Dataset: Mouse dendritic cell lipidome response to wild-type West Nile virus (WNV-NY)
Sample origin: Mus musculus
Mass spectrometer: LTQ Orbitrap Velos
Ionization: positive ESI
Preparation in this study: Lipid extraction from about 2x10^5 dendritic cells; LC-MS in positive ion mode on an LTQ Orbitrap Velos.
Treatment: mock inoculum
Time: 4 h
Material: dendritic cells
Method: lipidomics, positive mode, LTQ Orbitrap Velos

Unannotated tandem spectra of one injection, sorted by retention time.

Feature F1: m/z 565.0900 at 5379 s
159.181:24 215.267:41 239.206:28 243.163:22 271.258:75 279.250:38 281.334:131 295.240:20 309.296:120 335.199:151 371.075:278 453.144:50 453.774:23 504.517:25 505.728:45 509.222:999 546.497:29 547.559:130 548.512:75

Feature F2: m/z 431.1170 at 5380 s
98.985:999 195.038:23 208.955:194 210.952:99 311.296:26 316.928:115 361.030:37

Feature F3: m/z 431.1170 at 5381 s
125.152:48 208.995:104 211.040:36 225.140:24 237.087:593 283.149:22 311.354:64 318.981:562 320.013:33 320.942:999 322.176:59 342.055:29 343.051:151 347.325:31 361.109:32 371.298:38 375.150:208 387.218:31 395.476:34 412.416:52 413.280:271 414.327:57

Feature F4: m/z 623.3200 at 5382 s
90.007:12 104.093:12 117.011:62 147.119:27 148.121:14 189.165:15 211.054:13 215.084:18 216.148:17 223.056:17 271.208:18 272.211:40 273.215:20 279.115:14 295.107:15 314.926:32 318.263:12 323.181:18 336.182:23 337.184:20 353.192:27 361.101:44 377.094:24 378.096:21 387.152:26 417.162:63 429.069:112 433.159:111 434.161:213 435.165:90 452.126:13 510.197:27 511.192:36 566.256:14 567.258:17 623.323:999

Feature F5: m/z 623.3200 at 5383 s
241.212:28 242.255:41 271.230:60 272.312:71 273.329:47 335.223:59 336.281:111 337.247:61 352.223:28 361.182:74 417.192:497 429.105:56 433.281:70 434.227:119 435.238:66 453.934:31 455.108:33 509.452:34 510.299:152 511.379:316 563.169:20 566.378:227 567.336:999 568.257:23 604.792:29 606.125:39

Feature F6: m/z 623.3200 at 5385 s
215.196:34 216.171:50 242.043:35 243.223:37 271.260:70 272.217:82 273.266:52 279.157:30 280.153:38 281.164:22 335.168:56 336.131:107 337.247:64 361.160:91 378.185:28 417.134:635 417.969:32 429.094:82 433.124:77 434.244:90 435.097:57 453.179:31 455.204:26 509.267:22 510.236:164 511.254:387 559.294:22 565.354:52 566.293:270 567.290:999 567.974:42 605.018:40 605.941:29 614.947:28

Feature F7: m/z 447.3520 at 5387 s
85.114:220 99.097:193 141.132:786 149.051:59 289.151:999 307.176:335

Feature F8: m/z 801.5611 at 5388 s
100.082:55 184.075:333 195.034:85 219.177:999 391.125:55 431.070:150 453.479:75 461.830:60 515.487:60 581.383:55 616.294:51 656.842:56 674.130:57 780.106:59 792.685:57

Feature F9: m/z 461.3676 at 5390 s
99.114:393 141.148:683 148.962:237 155.109:503 167.086:22 255.161:23 287.960:73 289.098:999 289.891:24 303.172:750 307.244:420 320.169:41 321.250:271 387.428:30 401.388:44 425.310:25 433.273:23 443.398:112 444.282:33

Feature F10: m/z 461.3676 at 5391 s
85.087:284 99.107:298 113.081:107 141.044:605 148.956:88 155.134:434 289.020:999 303.129:651 307.193:336 321.313:273 425.308:38 443.481:184 444.352:37

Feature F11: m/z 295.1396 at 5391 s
95.086:163 97.994:129 116.969:994 122.911:144 150.943:163 159.017:281 177.788:108 178.975:999 179.153:101 180.918:896 235.040:153 238.997:124 277.206:128 287.969:106

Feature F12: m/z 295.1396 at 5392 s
69.019:20 109.136:25 111.081:30 117.033:39 123.145:32 125.153:30 129.122:29 139.071:36 141.089:24 151.167:28 153.185:60 165.080:28 177.203:54 179.133:27 181.051:50 183.001:98 191.201:24 193.052:57 205.132:34 207.078:44 235.077:355 236.131:91 237.206:96 249.213:118 251.147:52 253.092:132 259.209:226 260.158:76 267.196:49 277.264:999 278.277:152

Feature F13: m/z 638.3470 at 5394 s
337.027:42 338.031:24 393.090:89 394.093:70 525.186:86 526.189:283 581.249:144 582.252:999

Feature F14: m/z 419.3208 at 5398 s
97.121:25 107.019:27 127.041:576 137.092:25 141.025:144 149.042:155 152.010:27 153.072:25 167.090:62 180.856:75 191.123:36 224.889:38 253.242:49 261.120:106 268.077:34 275.142:999 278.159:24 279.128:53 288.961:191 293.168:174 303.313:52 307.280:111 308.054:26 315.087:28 345.249:52 348.302:24 359.204:108 363.005:27 373.285:31 376.109:78 387.249:30 391.306:70 400.833:61 401.456:351 402.384:157 410.269:76

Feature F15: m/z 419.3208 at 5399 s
71.091:144 99.101:40 121.112:66 123.150:31 127.065:839 141.147:139 148.997:238 151.085:38 154.092:37 164.939:39 166.960:87 179.206:31 191.030:45 195.094:36 197.094:119 235.147:39 251.031:50 261.209:244 275.149:999 289.207:315 293.182:248 296.127:50 301.756:55 307.228:108 345.167:62 356.421:35 359.262:153 361.170:55 362.174:136 363.241:211 370.380:29 375.448:70 383.293:39 390.206:52 401.442:427 402.229:139

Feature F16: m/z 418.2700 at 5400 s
113.076:55 121.164:73 136.101:60 138.085:102 152.122:131 165.068:119 182.172:369 187.173:122 194.058:162 194.924:128 209.266:133 211.143:109 224.105:72 225.175:100 228.055:65 233.229:96 237.118:228 251.141:223 270.178:92 277.274:59 292.355:74 305.107:132 306.054:241 322.289:108 323.262:85 345.270:100 348.322:79 358.288:417 359.216:148 362.272:999 363.287:65 372.357:274 373.162:155 383.293:61 400.348:673 401.372:746
